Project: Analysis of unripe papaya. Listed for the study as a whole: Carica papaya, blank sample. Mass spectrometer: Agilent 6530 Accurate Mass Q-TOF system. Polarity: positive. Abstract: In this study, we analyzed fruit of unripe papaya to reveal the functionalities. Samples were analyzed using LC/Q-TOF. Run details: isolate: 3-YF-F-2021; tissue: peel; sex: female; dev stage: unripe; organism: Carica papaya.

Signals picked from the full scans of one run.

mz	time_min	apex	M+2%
182.981	0.32	3.3e3	-
924.014	0.39	3.6e3	-
182.982	0.53	3.2e3	-
922.010	0.55	1.0e5	-
121.051	0.55	3.2e4	-
182.979	0.56	3.2e3	-
922.010	0.91	1.3e5	3
121.051	0.91	4.0e4	-
922.010	1.25	1.2e5	-
121.051	1.25	3.3e4	-
923.012	1.26	2.6e4	-
175.976	1.45	4.5e3	-
182.982	1.48	3.4e3	-
116.977	1.52	3.4e3	-
158.002	1.53	1.1e4	-
924.014	1.57	4.7e3	-
168.050	1.60	7.5e3	-
143.001	1.61	1.1e4	-
111.010	1.61	5.2e3	-
127.024	1.61	1.6e4	-
125.986	1.61	1.4e4	-
84.960	1.61	1.1e4	-
251.160	1.61	7.2e3	-
110.009	1.62	3.0e4	-
182.978	1.62	3.6e3	-
128.025	1.62	3.4e3	-
151.035	1.62	9.2e3	-
145.034	1.62	4.8e3	-
129.024	1.62	3.2e3	-
132.003	1.63	7.3e3	-
112.005	1.63	5.1e3	-
104.009	1.63	5.4e3	-
922.010	1.63	1.3e5	-
121.051	1.64	3.2e4	-
149.019	1.64	4.5e3	-
923.012	1.68	2.5e4	-
130.967	1.68	3.2e3	-
114.102	1.68	3.6e3	-
140.953	1.69	4.9e3	-
128.952	1.69	4.1e3	-
